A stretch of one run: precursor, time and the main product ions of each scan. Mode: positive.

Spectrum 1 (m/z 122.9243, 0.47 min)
104.2708 (13)
97.0471 (4)
97.0138 (100)

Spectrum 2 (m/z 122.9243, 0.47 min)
93.0312 (3)
92.9821 (79)
81.0313 (100)
43.0166 (47)

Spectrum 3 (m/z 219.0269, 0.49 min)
198.7641 (10)
156.0646 (51)
156.0203 (12)
136.0661 (16)
130.0514 (24)
129.0014 (41)
114.0873 (6)
114.0536 (66)
84.0859 (11)
84.0456 (100)

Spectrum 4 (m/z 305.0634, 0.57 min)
305.0639 (100)
303.3039 (1)
288.2587 (1)
288.1781 (9)
271.9784 (6)
259.9690 (5)
258.9338 (1)
247.0784 (1)
242.1280 (1)
242.1016 (5)
242.0097 (1)
241.9444 (11)
233.0256 (9)
231.0477 (8)
199.0454 (4)
190.1062 (3)
186.9887 (1)
175.0462 (5)
170.0807 (3)
155.0694 (8)
139.0860 (1)
139.0234 (11)
130.0004 (1)
115.0605 (7)
111.0432 (6)
102.0911 (4)
84.0466 (5)
53.0724 (3)

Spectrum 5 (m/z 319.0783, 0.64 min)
319.0790 (100)
301.1728 (1)
278.0537 (10)
277.8621 (9)
276.0182 (3)
273.2618 (1)
270.9134 (2)
258.9240 (6)
252.1593 (1)
252.1120 (1)
252.0826 (8)
237.0628 (9)
237.0077 (10)
229.0704 (1)
229.0357 (8)
206.0896 (6)
199.0325 (1)
173.9958 (5)
163.0739 (7)
160.1175 (2)
159.9820 (1)
130.0483 (11)
128.9899 (6)
111.9646 (4)
86.0979 (15)
85.0526 (1)
85.0273 (13)

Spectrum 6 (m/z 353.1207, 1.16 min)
323.0973 (35)
312.8741 (3)
312.8085 (30)
219.1492 (3)
219.0721 (91)
200.1601 (3)
200.0916 (30)
196.9618 (2)
196.9172 (41)
189.8681 (87)
162.9592 (5)
162.9110 (81)
128.9865 (48)
114.1045 (3)
114.0539 (92)
109.9921 (100)
46.9658 (36)

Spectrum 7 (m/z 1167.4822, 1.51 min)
987.2133 (11)
948.8618 (3)
921.1113 (2)
741.2534 (3)
696.1429 (3)
689.2034 (8)
677.2363 (3)
617.8619 (3)
595.6788 (4)
595.3547 (2)
595.2357 (100)
594.3058 (8)
553.1737 (4)
536.2204 (2)
535.2133 (71)
485.0885 (4)
448.1624 (2)
447.1668 (13)
403.1686 (2)
355.1488 (6)
353.2829 (2)
249.7970 (2)
249.0892 (15)
203.0796 (3)
203.0510 (15)
179.0840 (3)
105.0320 (6)
101.0588 (5)

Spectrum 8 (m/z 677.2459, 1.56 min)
645.2176 (8)
627.2100 (18)
617.2225 (17)
612.1878 (6)
609.1965 (7)
599.2143 (14)
595.1828 (10)
583.2141 (7)
577.1688 (5)
572.1887 (52)
568.1967 (10)
567.1931 (8)
556.1919 (15)
555.1880 (95)
551.1926 (32)
550.1850 (9)
530.2157 (13)
526.1865 (6)
525.1758 (25)
524.1962 (8)
523.1916 (29)
523.1605 (64)
521.1822 (11)
514.2182 (18)
514.1813 (13)
513.1769 (100)
512.1674 (9)
495.2018 (6)

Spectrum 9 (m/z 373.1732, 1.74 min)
373.1725 (100)
371.6556 (1)
371.4328 (1)
371.2137 (1)
367.1534 (1)
333.0818 (3)
333.0366 (2)
327.8736 (1)
327.1031 (5)
325.1239 (5)
321.0962 (3)
285.1834 (2)
278.8250 (2)
255.1059 (2)
250.0365 (2)
248.1543 (5)
237.1049 (1)
237.0882 (2)
214.1235 (1)
214.0949 (4)
201.1245 (1)
194.2308 (2)
190.2064 (1)
190.1351 (1)
190.0833 (17)
188.0678 (1)
176.0642 (1)
174.0508 (9)

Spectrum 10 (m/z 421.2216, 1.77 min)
384.1255 (9)
289.1081 (33)
272.1997 (15)
259.2094 (55)
257.0910 (29)
229.0930 (37)
223.0747 (5)
223.0390 (14)
208.0969 (8)
177.0361 (10)
168.0941 (7)
157.0324 (5)
135.0972 (5)
135.0607 (73)
135.0327 (13)
135.0108 (73)
131.1039 (11)
119.0892 (98)
117.0804 (8)
117.0713 (7)
117.0328 (100)
109.0992 (53)
93.0682 (28)
91.0836 (11)
91.0530 (95)
82.9800 (76)
81.0341 (100)
58.9598 (91)

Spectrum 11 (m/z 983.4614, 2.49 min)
504.2279 (5)
503.3386 (3)
503.2254 (92)
415.1732 (9)
355.1519 (22)
328.1595 (4)
327.2484 (3)
327.1569 (100)
267.1358 (6)
267.0999 (10)
249.0890 (30)
239.1037 (5)
179.0824 (11)
157.1000 (2)
111.0412 (12)
83.0096 (7)

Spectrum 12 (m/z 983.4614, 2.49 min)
415.1710 (2)
355.1498 (12)
337.1385 (2)
327.1564 (49)
267.1342 (12)
267.0991 (16)
250.0917 (6)
249.1477 (2)
249.0889 (100)
239.1050 (7)
179.0828 (72)
157.1007 (24)
142.0773 (5)
111.0797 (3)
111.0411 (94)
111.0051 (8)
83.0101 (40)

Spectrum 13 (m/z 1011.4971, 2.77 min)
1011.4926 (26)
518.2449 (5)
517.2431 (100)
415.1726 (3)
355.1521 (5)
327.1567 (19)
249.0886 (3)
111.0413 (3)

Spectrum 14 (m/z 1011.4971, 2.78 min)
415.1729 (4)
355.1517 (10)
328.1601 (2)
327.1568 (62)
267.1352 (11)
267.0996 (17)
249.0887 (100)
239.1046 (7)
223.1088 (2)
179.0831 (76)
157.1010 (34)
111.0414 (94)
111.0049 (9)
83.0101 (35)

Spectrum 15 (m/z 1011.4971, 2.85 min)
1011.4909 (26)
518.2464 (4)
518.2032 (3)
517.3249 (3)
517.2401 (100)
517.2047 (11)
415.1679 (3)
355.1502 (8)
327.1553 (16)
249.0865 (2)

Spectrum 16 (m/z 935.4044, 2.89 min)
935.4036 (10)
530.2444 (3)
529.2406 (100)
429.1518 (15)
427.1716 (4)
367.1505 (6)
339.1565 (18)
249.0879 (3)
123.0408 (5)

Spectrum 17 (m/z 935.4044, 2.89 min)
530.2446 (3)
529.2407 (47)
429.1518 (41)
427.1715 (11)
368.1536 (3)
367.1505 (21)
340.1589 (5)
339.2437 (3)
339.1560 (100)
329.0972 (3)
291.1230 (2)
279.1343 (6)
267.0988 (15)
249.0883 (25)
239.1030 (3)
179.0829 (9)
123.0414 (41)
83.0099 (5)

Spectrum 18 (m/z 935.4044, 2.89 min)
429.1549 (10)
367.1488 (9)
339.1564 (17)
329.0993 (10)
291.1216 (9)
279.1359 (3)
267.0981 (11)
261.1118 (2)
249.0884 (65)
239.1025 (3)
179.0826 (25)
157.1010 (20)
139.0359 (3)
123.0978 (4)
123.0415 (100)
111.0049 (5)
83.0478 (10)
83.0093 (15)

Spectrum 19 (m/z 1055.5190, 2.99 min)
717.6451 (3)
645.6833 (3)
549.2678 (11)
501.2432 (2)
489.2473 (21)
447.1976 (4)
388.1803 (3)
387.4452 (2)
387.1779 (100)
379.1552 (2)
299.1246 (41)
281.1149 (5)
267.1328 (3)
249.0881 (13)
241.1197 (2)
179.0816 (11)
126.0244 (3)
125.0203 (36)
123.0410 (3)
111.0406 (9)

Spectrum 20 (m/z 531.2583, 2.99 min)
531.2563 (15)
429.1882 (5)
369.1671 (13)
342.1746 (5)
341.1723 (100)
281.1510 (12)
267.0989 (16)
250.0920 (3)
249.0885 (49)
239.1045 (4)
179.0833 (26)
157.1006 (8)
125.0571 (50)
111.0046 (4)
83.0100 (8)

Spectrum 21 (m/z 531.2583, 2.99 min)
369.1657 (7)
341.1721 (13)
281.1502 (5)
267.0989 (9)
250.0911 (2)
249.0886 (91)
179.0827 (29)
157.1011 (43)
125.0573 (100)
111.0054 (8)
83.0102 (24)

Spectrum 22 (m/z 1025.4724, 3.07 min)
518.2065 (4)
517.2036 (70)
417.1520 (43)
341.1728 (5)
291.1221 (34)
267.0990 (5)
249.0888 (8)
239.1043 (2)
227.0884 (3)
215.0686 (4)
209.0800 (2)
181.1494 (3)
181.0833 (100)
179.0831 (7)
159.1017 (3)
157.0997 (5)
125.0570 (9)
111.0422 (2)
83.0489 (33)
83.0102 (4)
55.0526 (3)

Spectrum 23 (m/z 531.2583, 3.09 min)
369.1650 (9)
341.1732 (13)
281.1497 (4)
267.0992 (10)
250.0912 (5)
249.1685 (3)
249.0885 (100)
245.1171 (3)
239.1018 (3)
180.0876 (3)
179.0830 (47)
158.1037 (4)
157.1003 (53)
125.1153 (3)
125.0572 (92)
115.0539 (2)
111.0410 (9)
111.0047 (12)
83.0095 (38)

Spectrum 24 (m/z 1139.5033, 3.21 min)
888.7549 (3)
634.2843 (3)
633.2879 (10)
573.2746 (4)
531.2045 (2)
530.2040 (7)
529.3401 (2)
529.2025 (80)
513.2438 (10)
471.2008 (3)
430.1566 (6)
429.1938 (4)
429.1508 (20)
369.1296 (2)
341.1323 (5)
321.1270 (2)
291.1218 (30)
253.0798 (3)
249.0877 (4)
239.0893 (7)
231.1006 (4)
194.0864 (3)
193.1339 (3)
193.0826 (100)
193.0347 (2)
171.1025 (2)
161.0953 (4)
83.0495 (29)

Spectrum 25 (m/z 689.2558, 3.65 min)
630.2263 (57)
629.2250 (52)
625.2692 (7)
617.2612 (14)
615.2108 (46)
603.2407 (12)
602.2372 (88)
601.2274 (62)
587.2125 (12)
574.2416 (36)
571.2191 (76)
544.2254 (8)
543.2242 (100)
539.1888 (14)
528.1617 (8)
527.1553 (17)
516.1992 (9)
515.1983 (9)
511.1992 (9)
501.1748 (10)
499.1598 (14)
487.1967 (6)
483.1652 (22)
456.1737 (9)
455.1702 (21)
429.1899 (7)
428.1854 (7)
427.1763 (6)

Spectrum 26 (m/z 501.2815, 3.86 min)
328.8473 (13)
325.2381 (20)
325.1709 (18)
309.3752 (15)
309.1748 (13)
293.2183 (5)
293.1791 (28)
251.0981 (4)
229.1243 (31)
211.1100 (47)
201.1265 (25)
187.1107 (50)
185.1320 (37)
183.1649 (5)
183.1177 (100)
165.9326 (4)
159.1137 (30)
159.0804 (38)
157.0972 (5)
156.0917 (31)
145.1334 (3)
145.1009 (61)
143.0837 (7)
131.0834 (47)
81.0304 (10)

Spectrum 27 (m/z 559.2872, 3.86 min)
355.1515 (12)
327.1562 (25)
267.1347 (7)
267.0987 (9)
250.0914 (6)
249.1656 (2)
249.0884 (100)
239.1044 (7)
179.0825 (51)
157.1009 (45)
111.0956 (3)
111.0412 (88)
111.0045 (7)
83.0099 (32)

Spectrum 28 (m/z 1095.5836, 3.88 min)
560.2892 (7)
559.2872 (100)
415.1714 (6)
355.1522 (15)
327.1561 (68)
267.1363 (5)
267.0973 (6)
249.0883 (15)
239.1053 (3)
179.0819 (12)
157.1007 (9)
142.0762 (2)
111.0410 (10)

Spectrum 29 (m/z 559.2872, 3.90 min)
559.2871 (15)
415.1762 (3)
355.1526 (14)
337.1424 (2)
328.1602 (3)
327.2436 (2)
327.1570 (100)
267.1346 (15)
267.0998 (12)
249.1471 (2)
249.0884 (52)
239.1045 (6)
179.0826 (38)
157.1003 (9)
111.0410 (44)
111.0047 (5)
83.0103 (7)

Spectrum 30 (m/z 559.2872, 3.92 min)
559.2870 (16)
541.3812 (3)
415.1745 (6)
373.0995 (2)
356.0698 (4)
355.1523 (11)
328.1583 (6)
327.1560 (100)
327.0617 (2)
267.1352 (16)
267.0996 (20)
249.1495 (2)
249.0888 (58)
224.0667 (2)
179.0818 (32)
157.1015 (15)
142.0758 (4)
111.0412 (34)
83.0096 (5)

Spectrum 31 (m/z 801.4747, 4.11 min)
801.4757 (100)
798.4370 (1)
703.4092 (4)
691.4000 (2)
639.4183 (1)
605.2985 (3)
530.0539 (1)
524.2477 (3)
523.3469 (1)
523.2510 (26)
519.2936 (13)
494.7217 (1)
493.2632 (1)
492.2711 (1)
491.2614 (1)
435.1973 (1)
379.2054 (1)
343.1328 (1)
304.1594 (2)
287.0579 (2)
256.0778 (1)
217.1988 (1)
201.1610 (2)
151.0127 (1)
103.0365 (2)
79.0521 (2)
67.0523 (1)
61.0272 (3)

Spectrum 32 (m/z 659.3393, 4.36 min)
659.3394 (100)
415.1729 (6)
355.1509 (28)
328.1626 (2)
327.2224 (3)
327.1560 (66)
268.1005 (2)
267.1559 (12)
267.1324 (6)
267.0981 (11)
249.0878 (15)
179.0824 (9)
111.0408 (11)
111.0034 (3)
83.0087 (5)

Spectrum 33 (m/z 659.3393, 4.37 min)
659.3425 (4)
415.1709 (8)
355.1512 (9)
337.1285 (2)
327.1559 (68)
267.1555 (48)
267.1339 (16)
267.0983 (17)
250.0910 (4)
249.0879 (100)
239.1027 (6)
223.1077 (3)
179.0829 (63)
157.1003 (20)
111.0934 (2)
111.0407 (76)
111.0037 (11)
89.0582 (2)
83.0092 (27)

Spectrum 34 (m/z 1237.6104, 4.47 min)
1237.6122 (26)
688.3359 (2)
687.3347 (27)
574.2690 (5)
573.2672 (100)

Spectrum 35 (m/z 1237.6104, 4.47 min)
687.3342 (30)
627.3124 (4)
574.2698 (4)
573.2670 (100)
527.2598 (2)
473.2140 (19)
291.1228 (17)
283.1514 (2)
237.1461 (46)
83.0490 (10)

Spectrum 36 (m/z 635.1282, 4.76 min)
635.1276 (100)
631.5964 (3)
630.2484 (1)
533.2652 (4)
533.2257 (26)
475.3285 (3)
475.2830 (30)
455.1896 (3)
431.3507 (3)
431.2718 (49)
406.3444 (1)
387.1660 (27)
361.2215 (5)
343.0609 (26)
319.9621 (2)
309.2320 (2)
309.2060 (7)
309.1609 (42)
268.0145 (18)
187.2368 (5)
173.0632 (11)
139.0340 (6)
83.0483 (23)
74.0454 (40)

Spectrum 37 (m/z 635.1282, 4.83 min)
635.1277 (100)
632.3226 (1)
632.2363 (1)
631.2741 (1)
628.6531 (1)
617.4076 (1)
617.2245 (2)
617.1237 (2)
575.2217 (2)
549.2389 (1)
530.2368 (1)
523.3939 (4)
399.1684 (2)
397.7883 (1)
345.9936 (1)
337.2740 (4)
244.2084 (2)
212.1650 (1)
59.0492 (1)

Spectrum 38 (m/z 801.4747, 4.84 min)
801.4742 (100)
784.4571 (2)
783.4984 (2)
769.3073 (6)
715.3943 (1)
683.4653 (1)
676.3803 (3)
675.7624 (1)
675.5558 (1)
675.3711 (45)
649.3135 (4)
621.2247 (7)
582.2953 (2)
513.3146 (4)
511.9005 (1)
387.1300 (4)
349.9441 (3)
190.1921 (3)

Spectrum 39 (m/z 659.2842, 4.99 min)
659.2834 (100)
627.2086 (10)
624.3712 (10)
600.2428 (8)
581.2709 (20)
563.2299 (9)
562.2542 (18)
555.3634 (12)
553.3280 (9)
553.1746 (22)
552.2767 (18)
533.2097 (33)
519.1970 (15)
511.2360 (15)
431.1136 (16)
430.1709 (6)
391.1638 (9)
355.4160 (8)
332.1719 (24)
325.2370 (25)
299.1600 (31)
230.1404 (8)
227.9211 (10)
201.0851 (5)
195.0024 (24)
171.1414 (4)
164.9878 (20)
117.9588 (36)

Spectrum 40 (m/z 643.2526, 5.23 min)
643.2560 (100)
628.4385 (13)
568.1937 (16)
555.1927 (7)
553.2410 (18)
552.2368 (24)
551.2620 (76)
537.0505 (18)
536.9973 (6)
536.4956 (12)
536.2407 (90)
512.2535 (6)
505.1973 (6)
481.0352 (21)
479.2171 (5)
462.1452 (17)
438.2117 (30)
437.2288 (9)
437.1634 (10)
388.1714 (6)
333.1417 (11)
309.1272 (26)
289.1768 (20)
163.1106 (17)
134.9273 (7)
95.0834 (10)
85.1003 (22)
81.0683 (48)

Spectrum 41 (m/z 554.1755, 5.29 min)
372.1017 (3)
371.1016 (37)
356.0704 (7)
355.0698 (100)
341.0182 (3)
297.0822 (6)
281.0513 (20)
266.9993 (10)
223.0637 (38)
207.0322 (6)
73.0468 (8)

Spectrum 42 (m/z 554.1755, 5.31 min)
519.1370 (2)
372.1012 (6)
371.1002 (100)
355.0686 (13)
297.0817 (6)
281.0504 (3)
223.0624 (18)

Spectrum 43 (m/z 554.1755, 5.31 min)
429.0850 (4)
372.1001 (2)
371.1001 (44)
356.0708 (5)
355.1620 (3)
355.0693 (100)
341.0179 (4)
297.0812 (6)
281.0498 (18)
266.9986 (14)
224.0642 (3)
223.0627 (40)
207.0316 (3)
73.0461 (9)

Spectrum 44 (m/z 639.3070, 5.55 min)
635.7784 (25)
631.4308 (47)
630.7531 (37)
621.4427 (33)
621.2664 (47)
611.2925 (34)
565.2797 (24)
555.0703 (24)
552.2681 (100)
535.2677 (23)
492.2109 (24)
449.3609 (38)
447.2553 (40)
295.1454 (46)

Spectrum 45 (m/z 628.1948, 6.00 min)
355.0702 (25)
341.0179 (23)
339.0388 (3)
282.0526 (5)
281.0513 (45)
268.0003 (6)
266.9996 (82)
265.0184 (2)
250.9683 (2)
248.9877 (2)
223.0636 (20)
207.0319 (37)
149.0452 (5)
147.0645 (7)
73.0891 (4)
73.0469 (100)
45.0161 (3)

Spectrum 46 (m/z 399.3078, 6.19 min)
113.1548 (54)
56.0495 (8)
56.0312 (54)
55.0523 (100)

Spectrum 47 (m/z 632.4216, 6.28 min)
632.4225 (84)
614.5684 (3)
326.2415 (8)
325.2393 (8)
309.1928 (3)
308.2562 (2)
308.1910 (84)
307.7327 (2)
307.1881 (100)
270.2144 (4)
252.2006 (2)
206.1985 (3)
192.1850 (2)
163.1487 (2)
158.1254 (3)
139.1122 (4)
137.1326 (2)
136.1200 (3)
135.1173 (3)
131.0829 (2)
93.0696 (6)
69.0693 (3)

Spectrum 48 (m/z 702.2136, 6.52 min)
519.1376 (4)
503.1059 (5)
446.1204 (4)
445.1197 (46)
430.0902 (6)
429.0887 (84)
372.1023 (11)
371.1012 (95)
356.0703 (6)
355.1626 (3)
355.0703 (100)
341.0172 (29)
297.0836 (25)
281.0511 (28)
266.9991 (8)
223.0626 (29)
221.0834 (4)
207.0303 (4)
149.0455 (8)

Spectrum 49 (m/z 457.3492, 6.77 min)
457.5220 (1)
457.4628 (4)
457.3516 (100)
457.2828 (10)

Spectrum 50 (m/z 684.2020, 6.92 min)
401.9792 (3)
401.0757 (2)
400.9864 (22)
355.0672 (15)
342.0169 (5)
341.2313 (2)
341.1960 (2)
341.0882 (4)
341.0177 (100)
325.9832 (7)
281.8722 (2)
281.0497 (12)
266.9991 (22)
250.9666 (3)
222.0828 (8)
221.0849 (28)
207.0326 (24)
147.0655 (20)
73.0901 (3)
73.0467 (59)
60.0427 (9)
58.0224 (3)
57.0464 (2)
57.0331 (11)
45.0148 (12)

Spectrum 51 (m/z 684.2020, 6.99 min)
684.2024 (100)
679.9834 (1)
669.5974 (1)
429.0891 (12)
355.0679 (3)
341.0219 (3)
295.1042 (1)
281.0481 (2)
221.0816 (1)
73.0464 (2)

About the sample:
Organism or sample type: Thapsia garganica
Preparation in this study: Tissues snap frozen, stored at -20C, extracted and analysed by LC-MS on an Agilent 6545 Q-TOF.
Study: Thapsia Chemical Defense
Repository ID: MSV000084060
